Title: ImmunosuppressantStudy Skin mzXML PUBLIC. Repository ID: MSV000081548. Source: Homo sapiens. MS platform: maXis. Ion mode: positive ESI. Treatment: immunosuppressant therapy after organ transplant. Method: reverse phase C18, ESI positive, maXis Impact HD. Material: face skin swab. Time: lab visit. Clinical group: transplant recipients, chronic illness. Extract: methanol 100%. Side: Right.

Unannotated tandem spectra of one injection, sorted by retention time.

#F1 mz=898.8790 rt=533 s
No.	m/z	relative abundance
1	75.028	11
2	77.005	10
3	89.060	32
4	115.077	15
5	119.052	92
6	121.033	12
7	133.086	100
8	145.067	19
9	147.047	75
10	159.099	23
11	163.078	93
12	167.055	29
13	177.112	29
14	189.094	28
15	205.126	10
16	207.104	64
17	225.039	18
18	233.121	14
19	239.094	28
20	251.131	46
21	281.049	11
22	299.060	16
23	355.069	11
24	381.228	12

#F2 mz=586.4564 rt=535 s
No.	m/z	relative abundance
1	79.058	3
2	95.086	3
3	97.065	3
4	97.103	3
5	107.048	3
6	107.075	3
7	123.115	4
8	126.124	3
9	147.119	4
10	153.091	3
11	181.086	3
12	184.888	3
13	186.116	3
14	209.115	7
15	225.168	3
16	275.161	3
17	283.267	3
18	303.152	6
19	303.214	3
20	304.200	3
21	305.168	3
22	313.206	4
23	316.297	3
24	323.329	3
25	329.209	7
26	330.213	5
27	397.349	5
28	398.353	4
29	403.322	4
30	411.362	100
31	412.297	3
32	412.367	40
33	413.371	9
34	583.277	4
35	584.459	3
36	586.457	6

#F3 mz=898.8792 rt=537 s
No.	m/z	relative abundance
1	87.045	11
2	89.060	36
3	115.075	14
4	119.053	100
5	120.055	10
6	133.086	73
7	145.068	19
8	147.048	73
9	149.044	10
10	159.104	12
11	163.078	61
12	165.057	11
13	167.056	22
14	177.113	32
15	189.094	21
16	207.104	67
17	208.108	21
18	225.043	18
19	239.094	32
20	251.131	66
21	355.068	13
22	356.071	11

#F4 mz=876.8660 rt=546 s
No.	m/z	relative abundance
1	75.025	16
2	89.061	30
3	119.053	96
4	121.034	15
5	133.086	100
6	134.087	15
7	145.067	33
8	146.071	15
9	147.047	96
10	149.046	15
11	163.078	65
12	167.055	36
13	177.111	23
14	189.093	18
15	191.073	25
16	195.049	18
17	207.105	91
18	208.104	14
19	225.041	25
20	239.094	38
21	251.130	66
22	299.062	19
23	355.064	30
24	381.232	17
25	872.565	17
26	873.069	24
27	873.583	56
28	874.071	16
29	874.599	24

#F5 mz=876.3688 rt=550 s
No.	m/z	relative abundance
1	89.061	65
2	115.076	22
3	119.053	100
4	121.032	18
5	121.050	12
6	133.086	78
7	147.047	92
8	149.045	29
9	159.101	12
10	163.078	57
11	164.082	12
12	165.060	12
13	167.055	31
14	177.112	47
15	189.096	17
16	195.050	17
17	207.105	94
18	225.046	20
19	233.120	28
20	239.095	20
21	251.130	66
22	252.133	14
23	299.060	22
24	301.066	12
25	355.067	22
26	872.728	17
27	873.071	20
28	873.579	18

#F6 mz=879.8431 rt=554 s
No.	m/z	relative abundance
1	89.060	6
2	119.052	14
3	133.087	13
4	144.079	3
5	147.048	17
6	163.077	10
7	167.055	5
8	177.113	8
9	189.094	6
10	207.105	19
11	208.113	4
12	225.043	4
13	239.094	9
14	251.134	4
15	877.603	4
16	878.232	4
17	878.342	80
18	879.842	100

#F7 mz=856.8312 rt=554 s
No.	m/z	relative abundance
1	89.061	5
2	119.052	13
3	133.085	12
4	145.068	9
5	147.047	15
6	149.046	4
7	163.080	11
8	167.056	5
9	177.111	13
10	188.104	4
11	189.093	5
12	207.103	11
13	225.040	5
14	239.093	5
15	251.129	4
16	359.028	3
17	853.375	6
18	853.580	3
19	854.038	6
20	854.374	4
21	854.674	5
22	856.828	100

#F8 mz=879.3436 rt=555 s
No.	m/z	relative abundance
1	77.005	3
2	89.060	9
3	119.052	9
4	133.086	11
5	145.069	3
6	147.048	11
7	159.103	4
8	163.079	14
9	164.081	3
10	165.055	4
11	166.094	3
12	167.055	6
13	168.061	3
14	177.109	8
15	205.126	3
16	207.103	14
17	225.045	3
18	239.097	3
19	240.092	3
20	251.131	7
21	265.165	3
22	283.172	3
23	285.008	3
24	299.066	3
25	355.072	4
26	879.341	100

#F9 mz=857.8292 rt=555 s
No.	m/z	relative abundance
1	89.061	8
2	119.052	12
3	133.085	15
4	145.066	10
5	147.048	16
6	149.047	4
7	163.079	10
8	166.096	4
9	167.055	6
10	177.111	9
11	188.104	7
12	207.102	7
13	221.138	8
14	239.094	7
15	240.095	6
16	251.132	9
17	283.175	8
18	283.263	6
19	356.078	5
20	798.420	4
21	853.319	5
22	855.608	6
23	856.203	5
24	856.327	74
25	857.830	100

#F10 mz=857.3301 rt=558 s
No.	m/z	relative abundance
1	89.062	5
2	119.052	14
3	133.085	16
4	147.047	11
5	149.044	3
6	163.079	5
7	167.055	5
8	168.057	3
9	177.111	7
10	188.104	3
11	189.096	6
12	207.104	10
13	208.105	4
14	239.096	3
15	240.093	3
16	251.131	8
17	283.260	4
18	313.188	3
19	853.640	5
20	854.353	3
21	855.574	5
22	855.638	3
23	857.328	100

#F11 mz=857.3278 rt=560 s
No.	m/z	relative abundance
1	89.060	6
2	119.054	7
3	133.085	11
4	145.067	3
5	147.046	8
6	149.042	4
7	163.078	8
8	167.055	4
9	177.110	3
10	189.093	6
11	207.104	10
12	208.104	3
13	225.045	3
14	239.092	3
15	241.090	3
16	251.132	5
17	252.141	2
18	853.372	3
19	853.707	4
20	854.029	5
21	854.706	3
22	855.785	3
23	857.327	100

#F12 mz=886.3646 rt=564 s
No.	m/z	relative abundance
1	89.061	5
2	115.077	2
3	119.053	9
4	120.053	2
5	133.086	10
6	145.068	2
7	147.048	9
8	149.046	2
9	163.079	6
10	167.056	3
11	177.113	4
12	189.095	5
13	207.105	10
14	208.106	2
15	221.083	2
16	239.096	4
17	240.097	2
18	251.132	4
19	252.135	2
20	299.062	2
21	884.395	2
22	886.364	100

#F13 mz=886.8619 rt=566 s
No.	m/z	relative abundance
1	89.061	4
2	115.075	1
3	119.052	7
4	133.086	7
5	145.069	2
6	147.047	7
7	149.046	3
8	159.101	2
9	163.079	6
10	165.055	1
11	167.055	3
12	177.113	3
13	189.094	3
14	191.075	1
15	207.104	8
16	208.107	1
17	225.043	1
18	239.096	4
19	240.097	2
20	251.132	3
21	299.062	2
22	885.361	81
23	886.862	100

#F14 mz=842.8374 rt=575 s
No.	m/z	relative abundance
1	89.061	4
2	119.053	10
3	133.087	5
4	145.070	1
5	147.048	5
6	148.047	2
7	149.044	2
8	163.079	6
9	164.082	1
10	167.055	2
11	177.113	3
12	189.096	2
13	207.106	7
14	208.107	2
15	225.044	2
16	239.095	3
17	251.132	2
18	299.060	1
19	841.336	95
20	842.837	100

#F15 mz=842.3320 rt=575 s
No.	m/z	relative abundance
1	89.060	3
2	115.075	1
3	119.052	7
4	120.053	1
5	133.085	5
6	145.067	2
7	147.047	5
8	149.043	2
9	159.101	1
10	163.078	5
11	167.055	2
12	177.111	2
13	189.092	2
14	207.104	6
15	208.103	1
16	221.082	1
17	225.041	2
18	239.094	3
19	251.131	2
20	299.059	1
21	842.332	100

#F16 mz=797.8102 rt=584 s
No.	m/z	relative abundance
1	89.061	5
2	119.053	9
3	133.088	7
4	145.070	2
5	147.049	3
6	148.050	2
7	163.080	7
8	167.057	4
9	177.112	3
10	189.095	3
11	207.034	2
12	207.106	5
13	225.043	3
14	239.093	2
15	249.153	2
16	251.134	3
17	794.324	2
18	794.670	5
19	795.007	2
20	795.340	3
21	797.811	100

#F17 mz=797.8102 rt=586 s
No.	m/z	relative abundance
1	89.060	3
2	119.053	10
3	120.054	3
4	121.030	3
5	133.086	8
6	145.070	3
7	147.047	15
8	149.044	3
9	163.078	7
10	167.057	5
11	177.112	4
12	190.101	2
13	207.103	7
14	225.045	2
15	239.095	3
16	251.131	2
17	794.348	2
18	794.673	6
19	795.003	4
20	795.340	4
21	795.677	7
22	796.010	2
23	797.809	100

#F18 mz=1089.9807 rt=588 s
No.	m/z	relative abundance
1	89.060	31
2	115.075	17
3	119.052	41
4	121.031	6
5	131.070	8
6	133.086	100
7	134.090	15
8	144.077	7
9	145.068	15
10	147.048	41
11	148.046	7
12	149.045	8
13	159.101	16
14	163.078	54
15	164.079	6
16	165.058	7
17	167.055	18
18	175.095	8
19	177.112	39
20	189.093	37
21	191.075	8
22	207.104	81
23	208.105	9
24	221.137	17
25	225.043	12
26	233.119	15
27	239.095	21
28	251.131	56
29	277.144	7
30	295.155	17
31	299.063	15
32	355.071	11
33	513.312	7
34	557.333	8
35	601.363	7
36	1089.980	28

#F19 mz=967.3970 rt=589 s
No.	m/z	relative abundance
1	89.060	7
2	115.076	3
3	119.053	11
4	120.053	2
5	133.086	18
6	134.089	2
7	145.069	4
8	147.047	11
9	148.049	2
10	159.101	4
11	163.079	12
12	167.055	5
13	177.111	5
14	189.095	5
15	207.105	13
16	221.139	3
17	225.045	3
18	233.119	3
19	239.094	8
20	251.131	7
21	252.133	2
22	295.158	2
23	299.059	2
24	963.917	2
25	964.915	4
26	965.423	4
27	967.395	100

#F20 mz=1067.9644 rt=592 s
No.	m/z	relative abundance
1	89.060	24
2	115.075	11
3	119.052	57
4	133.086	100
5	145.069	15
6	147.048	56
7	159.101	24
8	163.078	53
9	165.060	10
10	167.055	14
11	177.112	41
12	189.094	36
13	191.075	9
14	207.104	86
15	208.107	10
16	221.084	9
17	221.139	8
18	225.042	15
19	231.141	11
20	233.119	24
21	234.123	8
22	239.095	16
23	240.094	8
24	251.130	46
25	252.133	9
26	277.145	8
27	295.156	20
28	299.060	15
29	339.181	9
30	355.069	14
31	427.238	8
32	469.277	10
33	513.304	8
34	515.288	9
35	601.359	9
36	1067.966	37

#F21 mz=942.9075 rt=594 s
No.	m/z	relative abundance
1	89.061	38
2	115.075	15
3	119.052	82
4	120.053	9
5	133.086	96
6	145.068	19
7	147.048	79
8	159.102	14
9	163.079	59
10	164.080	14
11	167.056	23
12	177.112	26
13	189.093	19
14	191.075	14
15	207.104	100
16	208.107	15
17	221.082	14
18	221.138	13
19	225.043	15
20	233.121	18
21	239.096	32
22	251.131	52
23	252.133	11
24	295.158	12
25	299.061	14
26	355.067	14
27	425.253	12
28	942.904	13

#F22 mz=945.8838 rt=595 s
No.	m/z	relative abundance
1	89.061	3
2	119.053	9
3	133.086	11
4	145.067	2
5	147.047	7
6	148.050	2
7	149.045	2
8	163.079	6
9	167.056	3
10	177.112	3
11	189.095	2
12	207.104	9
13	208.104	2
14	221.083	2
15	221.139	1
16	225.043	2
17	233.121	3
18	234.122	2
19	239.094	5
20	251.131	4
21	299.062	2
22	942.407	2
23	943.405	3
24	944.381	79
25	945.882	100

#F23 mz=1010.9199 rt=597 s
No.	m/z	relative abundance
1	89.060	10
2	117.036	4
3	119.052	7
4	131.070	3
5	133.086	14
6	134.087	3
7	145.069	4
8	147.046	11
9	159.100	3
10	163.076	10
11	166.135	3
12	167.054	5
13	177.113	6
14	178.115	4
15	189.096	4
16	193.112	3
17	205.125	5
18	207.105	14
19	221.137	3
20	223.063	3
21	225.044	3
22	239.095	5
23	251.129	7
24	283.260	3
25	309.281	5
26	355.072	3
27	805.266	3
28	966.885	5
29	967.385	6
30	967.898	7
31	968.385	8
32	1005.111	3
33	1007.653	3
34	1008.059	3
35	1010.920	100

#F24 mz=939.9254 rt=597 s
No.	m/z	relative abundance
1	87.045	13
2	89.061	43
3	115.075	28
4	119.052	64
5	120.054	13
6	131.072	12
7	133.086	100
8	145.067	13
9	147.048	86
10	148.048	14
11	149.043	11
12	159.102	11
13	163.078	67
14	164.082	11
15	165.058	23
16	167.055	27
17	177.111	35
18	189.095	35
19	191.075	18
20	207.104	75
21	208.107	14
22	224.121	10
23	225.042	15
24	234.119	11
25	239.095	36
26	240.094	10
27	251.131	35
28	252.131	10
29	295.155	18
30	299.059	20
31	300.063	13
32	355.070	13
33	359.026	11
34	373.078	13
